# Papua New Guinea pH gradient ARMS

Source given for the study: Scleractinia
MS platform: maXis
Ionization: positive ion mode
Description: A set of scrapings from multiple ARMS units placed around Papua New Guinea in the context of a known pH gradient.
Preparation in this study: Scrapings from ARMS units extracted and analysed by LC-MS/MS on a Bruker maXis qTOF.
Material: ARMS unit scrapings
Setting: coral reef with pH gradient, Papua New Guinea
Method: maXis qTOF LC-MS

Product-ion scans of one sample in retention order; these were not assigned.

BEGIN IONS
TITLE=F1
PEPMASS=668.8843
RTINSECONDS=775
135.1387 9
150.1629 8
159.0104 31
174.9993 9
227.0159 100
228.0166 16
242.9901 8
295.0200 16
363.0280 55
371.3652 10
399.3933 8
431.0357 57
435.0127 8
499.0464 18
500.0533 15
522.7288 8
535.5582 7
557.0276 8
567.0469 16
568.0449 10
569.0620 9
571.2245 7
601.6179 8
633.5953 7
635.0645 11
665.6738 7
665.7535 14
666.7451 23
END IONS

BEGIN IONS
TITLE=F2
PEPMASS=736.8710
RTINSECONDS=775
130.0212 10
159.0077 18
187.0517 9
227.0162 100
295.0254 18
296.0295 9
363.0301 47
394.9900 9
405.0539 8
431.0375 41
432.0411 16
464.0013 9
465.3720 9
499.0482 29
500.0395 9
534.1127 10
548.6456 8
567.0538 37
635.0417 19
635.1345 10
636.0829 9
661.0011 11
667.7206 10
668.7468 12
668.7899 11
669.7906 9
703.0659 45
734.8224 8
END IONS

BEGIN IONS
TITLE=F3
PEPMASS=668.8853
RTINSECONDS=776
130.0059 10
131.0178 11
158.9915 52
204.1047 10
226.9882 100
244.9636 10
294.9895 25
295.9913 14
319.3539 13
362.9875 76
397.2847 12
430.9889 58
497.0344 12
498.9799 19
499.1221 10
499.9796 25
501.0004 10
502.9581 13
566.9850 37
568.0411 10
573.9386 10
603.6098 10
604.7244 11
634.9775 22
637.0074 14
661.7833 12
665.6606 20
666.6723 26
END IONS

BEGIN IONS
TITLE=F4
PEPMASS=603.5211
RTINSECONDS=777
130.0071 16
158.9884 26
198.0005 8
200.9944 6
209.1832 5
222.0026 5
226.8478 7
226.9874 100
227.9979 9
228.9873 6
255.1671 6
263.1291 5
265.1801 6
266.0048 10
268.0106 6
269.9954 9
294.9859 14
362.9846 22
363.9941 6
366.9621 11
385.2339 7
419.0045 6
430.9852 10
437.2726 6
465.3282 6
498.9843 6
601.6289 11
603.5161 6
END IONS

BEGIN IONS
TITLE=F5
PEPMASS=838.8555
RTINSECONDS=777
158.9714 3
159.9698 3
222.1485 3
226.9614 61
227.9673 4
228.9694 5
242.9640 3
294.9550 19
362.9444 70
363.9538 5
364.9424 3
380.2360 3
430.9359 100
431.0556 3
431.9423 5
432.9499 4
471.9990 3
494.5918 3
497.0958 3
498.9285 30
566.9194 11
567.9258 5
635.8965 3
702.9026 3
706.6422 3
706.8527 3
770.9034 4
774.8466 3
END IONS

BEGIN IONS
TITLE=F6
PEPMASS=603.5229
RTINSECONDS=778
90.9836 8
129.9657 9
129.9924 13
158.9718 39
162.9437 7
197.9811 14
198.0192 9
210.0778 9
226.9628 100
227.9678 7
228.9652 11
229.0206 7
240.2077 7
243.9422 7
265.9768 21
294.9490 7
319.2132 7
341.1771 6
346.1987 5
362.9485 10
363.9551 6
366.9304 6
406.9356 6
430.9322 18
431.9478 8
451.1045 9
576.3770 5
601.3885 6
END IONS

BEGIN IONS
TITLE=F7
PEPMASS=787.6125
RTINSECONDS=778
129.9997 36
158.9695 28
221.1707 36
226.9576 49
227.9676 32
244.9348 32
244.9909 31
265.9713 28
311.9512 35
362.9466 53
379.9289 31
389.0496 32
430.9349 100
445.9075 28
447.9205 41
448.9175 28
488.8941 28
500.9326 29
512.9507 31
514.9117 38
516.9070 29
522.6150 38
566.9208 47
634.9229 40
719.6410 30
734.8783 28
784.6054 29
785.6555 30
END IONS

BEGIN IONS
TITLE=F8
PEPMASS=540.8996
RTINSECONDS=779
106.9630 16
147.1361 16
158.9865 18
171.1395 20
174.9648 15
177.1885 13
197.9936 11
198.1617 12
199.0003 22
200.9787 100
203.0923 11
226.9793 62
230.9563 16
232.9236 15
265.9993 15
266.9825 13
268.9738 13
271.0072 23
297.0401 15
310.9549 13
336.9727 48
362.9839 18
379.9573 14
430.9749 13
447.9811 16
467.9262 12
538.6580 43
538.6887 17
END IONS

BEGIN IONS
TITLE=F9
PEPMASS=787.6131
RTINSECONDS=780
159.0029 47
227.0082 67
242.9819 34
352.9735 26
363.0135 68
378.9911 33
380.0283 27
396.9678 28
431.0224 100
446.9914 29
465.4085 25
473.0313 31
489.0128 33
515.0008 49
567.0131 42
580.0324 43
583.0048 52
583.0420 29
584.0182 33
585.0190 30
585.0719 26
585.1490 29
601.3556 57
604.6597 32
624.0975 29
717.7277 27
720.7490 26
785.8300 29
END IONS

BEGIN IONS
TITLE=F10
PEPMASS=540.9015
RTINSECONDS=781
106.9784 11
119.1106 11
130.0174 26
135.0299 12
137.1576 12
159.0014 21
167.0860 12
173.1764 10
174.9723 13
200.9989 100
203.0315 15
227.0011 41
228.0107 10
237.1594 9
243.9871 17
266.0297 12
269.3021 10
317.2175 12
337.0078 10
363.0143 9
363.0940 9
405.2835 10
425.2956 8
492.6861 10
520.4407 15
537.7407 13
538.6331 9
538.7323 18
END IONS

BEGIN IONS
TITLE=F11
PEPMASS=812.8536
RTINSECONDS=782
135.1337 21
150.1612 100
151.1600 20
159.0007 23
227.0012 65
228.0060 24
237.2036 22
242.9789 27
378.9977 34
402.0349 37
404.9953 20
405.0240 31
431.0170 33
470.0324 26
473.0111 32
474.0127 24
499.0302 20
538.0408 49
541.0238 20
567.0304 38
584.0330 29
590.6996 24
609.0218 52
635.0278 35
677.0309 28
679.6766 23
703.0206 31
809.7844 41
END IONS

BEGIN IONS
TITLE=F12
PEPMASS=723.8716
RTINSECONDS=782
130.0119 11
158.9981 20
208.1671 11
227.0034 100
228.0080 24
242.9863 13
313.0070 13
337.0044 28
363.0156 39
367.0160 12
402.0293 15
405.0075 11
405.0361 27
431.0118 26
449.0031 11
465.3192 11
470.0204 16
499.0147 16
499.0296 14
607.0804 12
609.0333 19
610.0212 11
677.0231 19
684.9538 11
685.5899 32
686.6116 10
721.6964 11
721.7799 11
END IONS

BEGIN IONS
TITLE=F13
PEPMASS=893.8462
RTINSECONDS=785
159.0211 14
160.0198 7
227.0290 100
249.2399 8
295.0443 18
323.2577 7
357.2851 8
363.0564 14
402.0718 13
431.0652 17
473.0652 7
489.0349 20
499.0750 7
541.0964 7
557.0365 7
567.0883 8
602.1091 8
609.0825 7
625.0672 10
668.7357 7
677.8290 7
693.0831 18
703.1080 9
745.1284 12
792.1437 11
813.1165 8
879.1684 9
881.1330 8
END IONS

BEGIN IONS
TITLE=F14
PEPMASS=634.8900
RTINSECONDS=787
159.0366 21
227.0563 100
228.0608 4
229.0581 3
295.0738 5
363.0930 12
431.1144 7
END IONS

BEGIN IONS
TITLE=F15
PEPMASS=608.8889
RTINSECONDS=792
47.9967 4
129.9893 3
158.9699 6
174.9519 3
190.0314 3
200.9629 100
201.9647 9
202.9665 3
226.9645 19
227.9699 3
228.9620 4
242.9394 6
244.9335 5
268.9547 3
270.9902 4
287.1099 3
336.9483 14
338.9602 4
362.9405 3
363.9578 6
378.9404 4
380.9455 3
402.9296 3
430.9753 4
434.9190 4
514.9184 3
574.3570 4
607.3181 4
END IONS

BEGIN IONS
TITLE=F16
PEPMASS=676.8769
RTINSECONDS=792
106.9570 10
158.9720 18
200.9607 22
200.9949 7
226.9638 52
242.9400 14
243.9347 6
265.9706 7
268.9757 8
296.1779 7
336.9472 100
337.9587 8
362.9487 25
402.9816 7
404.9389 38
404.9977 9
407.0470 8
430.9460 29
447.9430 6
448.9342 6
472.9285 61
510.9056 7
566.9241 12
567.9252 6
582.8751 8
582.9144 7
582.9427 6
634.9014 6
END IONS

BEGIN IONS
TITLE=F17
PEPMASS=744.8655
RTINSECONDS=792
158.9710 28
197.9926 14
200.9610 34
226.9629 71
242.9371 60
294.9553 16
336.9479 57
362.9441 17
378.9196 19
379.9167 17
404.9425 63
405.9315 14
406.9466 16
430.9366 52
444.9027 20
472.9280 100
473.9328 19
498.9325 15
516.8972 16
540.9156 63
542.9646 14
566.9164 36
578.8733 17
583.8950 16
608.9107 21
634.8984 15
702.9021 17
718.8617 15
END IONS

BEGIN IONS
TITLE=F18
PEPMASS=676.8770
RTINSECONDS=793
158.9899 19
200.8922 7
200.9833 100
201.9926 5
202.9966 5
226.9891 48
227.9967 5
242.9645 22
268.9856 7
310.9720 7
334.9471 5
336.9820 59
362.9901 6
378.9731 11
382.9882 6
404.9789 8
407.0023 6
430.9875 16
431.9844 5
444.9294 6
447.9724 6
470.9985 6
492.9589 6
494.7945 5
515.9891 5
583.9843 5
586.9751 5
593.7358 5
END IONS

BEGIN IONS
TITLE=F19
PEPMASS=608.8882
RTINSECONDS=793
90.9921 6
158.9882 29
174.9641 10
174.9913 5
200.9841 100
201.9940 10
226.9890 60
242.9670 13
245.0034 8
254.1817 6
272.9625 7
288.9701 11
292.9540 6
311.0139 6
311.9753 7
334.9700 7
336.9802 27
340.9956 6
362.9896 7
366.0008 6
380.9824 6
385.2913 6
430.9926 9
488.9457 7
514.9905 7
518.8414 6
560.9414 6
582.0092 7
END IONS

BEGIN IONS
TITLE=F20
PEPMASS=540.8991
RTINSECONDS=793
133.0000 9
158.9875 24
174.9616 10
200.1594 6
200.9843 100
201.9921 9
202.9925 7
209.1566 8
226.9875 67
228.9926 11
242.9686 14
243.9701 8
266.9909 6
288.9670 9
289.9841 8
308.9358 6
310.9570 8
310.9789 7
333.1864 7
334.9617 7
336.9803 6
352.9818 8
378.9774 10
418.9258 6
433.2972 6
475.3887 6
501.5559 6
524.8477 6
END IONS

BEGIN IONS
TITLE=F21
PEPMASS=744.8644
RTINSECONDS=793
106.9684 13
135.0253 14
158.9903 25
200.9833 100
226.9868 72
227.0270 16
238.9425 15
244.9695 14
268.9831 36
288.9757 14
294.9933 36
303.9568 13
336.9819 53
337.9862 24
338.9844 16
340.9850 14
361.9529 14
362.9872 27
378.9591 26
404.9862 46
405.9951 14
430.9897 23
473.9907 19
498.9738 19
514.9831 17
584.9659 20
670.9568 13
703.5930 15
END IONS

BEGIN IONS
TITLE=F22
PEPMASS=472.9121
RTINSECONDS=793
106.9705 16
135.0414 10
158.9900 14
159.0103 14
174.9664 30
179.1334 11
195.0895 13
199.0094 14
200.9836 100
202.9907 19
204.9794 12
221.9663 14
226.9873 31
227.9907 13
242.9650 20
242.9980 14
262.9572 7
288.9648 18
292.0656 21
292.9336 12
308.9568 11
309.2227 12
311.9236 12
325.2200 16
353.8985 9
367.2317 6
470.3249 13
END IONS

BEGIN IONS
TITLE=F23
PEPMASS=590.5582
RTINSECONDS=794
158.9889 19
162.9599 19
186.9393 23
200.9848 100
226.9875 89
227.0270 24
238.9352 20
262.9637 19
270.9635 21
272.9822 21
277.9605 18
287.1845 22
288.9631 26
290.9859 24
292.9642 23
293.2471 23
298.9633 18
330.9667 21
336.9797 26
340.9221 22
343.9865 19
366.9596 25
392.9315 18
434.9768 18
446.9721 18
560.3994 22
588.5128 20
590.5634 22
END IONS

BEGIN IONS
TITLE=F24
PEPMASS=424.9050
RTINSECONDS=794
158.9786 13
164.9563 13
169.8074 4
194.9451 10
214.9473 13
217.2144 10
220.8462 8
220.9574 100
221.9469 9
222.9631 10
226.9723 13
230.9808 11
250.9727 9
258.9333 11
278.8780 10
278.9478 10
288.9552 9
315.1377 15
319.1820 8
326.3908 4
380.3163 13
405.1865 9
422.2942 14
423.2314 11
END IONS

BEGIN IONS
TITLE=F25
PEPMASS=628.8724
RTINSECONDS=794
158.9795 20
200.9733 11
220.9594 27
226.9771 15
288.9524 100
289.9552 10
290.9599 5
304.9399 5
310.9612 6
321.9401 5
330.9523 5
336.9652 8
352.9459 6
354.9239 6
356.9552 11
362.9632 7
386.9121 5
400.9151 6
407.1922 6
410.0993 5
414.9399 8
422.9284 5
424.9423 13
462.9080 6
466.9433 7
472.9393 5
486.9188 7
544.9046 5
END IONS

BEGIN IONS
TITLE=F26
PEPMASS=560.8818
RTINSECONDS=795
90.9832 6
128.9677 7
140.9698 5
158.9798 17
174.9551 5
200.9642 5
205.0034 6
214.9294 5
220.9590 78
221.9645 11
222.9601 7
226.9760 15
282.9275 5
288.9517 100
289.9625 6
290.9534 9
319.9185 5
320.9232 5
354.8864 5
356.9382 6
367.9513 6
421.9344 8
425.0882 5
426.3037 6
427.9038 5
466.8990 6
486.9221 5
535.4174 6
END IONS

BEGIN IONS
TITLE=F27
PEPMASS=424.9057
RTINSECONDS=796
90.9752 17
92.9772 12
106.9549 14
150.9942 14
152.9447 19
158.9614 32
170.9292 15
188.9229 15
203.8856 13
209.0098 12
214.9189 15
215.9255 18
220.9316 100
222.9388 10
232.9320 15
238.9418 11
246.1230 9
250.9353 15
268.9405 8
272.9141 15
280.8586 12
288.9109 10
310.8958 13
320.9060 15
326.8875 10
350.8947 12
352.8897 15
376.8866 12
END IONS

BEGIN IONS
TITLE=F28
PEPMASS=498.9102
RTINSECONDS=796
90.9752 15
106.9528 14
158.9638 100
162.9380 13
214.9090 15
220.9303 12
226.9518 81
227.9576 23
230.9042 13
230.9254 11
248.9159 15
250.9296 18
253.1349 16
256.9011 14
278.8942 14
292.9124 14
298.8966 12
304.9032 12
318.9019 17
354.9040 15
356.8789 11
358.8932 15
366.8802 12
428.8375 11
434.8509 12
460.8601 17
479.2493 15
497.3412 13
END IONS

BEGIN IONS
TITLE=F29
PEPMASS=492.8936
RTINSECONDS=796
158.9625 25
161.9639 9
194.9322 7
208.0442 10
220.8577 8
220.9337 100
221.9385 17
226.9505 8
243.9329 9
276.9930 8
282.9066 7
284.9424 9
285.9175 8
286.8875 7
288.9220 53
290.8756 6
292.9431 9
299.1203 7
300.9060 7
310.8817 6
310.9332 8
350.8849 14
364.3468 8
366.8660 8
375.2116 6
405.8758 6
422.8659 11
454.8598 8
END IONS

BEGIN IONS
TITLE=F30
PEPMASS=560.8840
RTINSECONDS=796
146.1308 7
158.9620 19
182.1718 8
187.9247 7
220.9320 52
221.9344 9
226.9526 16
228.9487 7
238.9490 8
259.0075 7
262.9319 9
272.9469 7
279.9554 7
288.9207 100
289.9328 16
290.9266 7
350.8898 10
354.8777 7
376.9407 8
392.8232 8
393.9047 7
416.8590 7
418.8818 14
428.8622 7
479.1622 7
487.2864 8
495.2751 8
514.8646 7
END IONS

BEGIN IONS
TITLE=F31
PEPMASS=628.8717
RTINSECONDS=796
158.9638 17
200.9436 8
220.9347 15
224.9253 6
226.9484 27
238.9418 12
288.9221 100
289.9260 8
290.9218 7
292.9124 10
300.9267 6
304.8997 13
320.9809 7
323.9257 9
351.9034 6
356.9084 11
398.8934 6
418.8751 18
422.6572 6
422.8578 7
424.8957 11
434.8924 11
456.8783 6
460.8794 8
464.8407 10
467.8592 10
486.8745 9
548.8243 7
END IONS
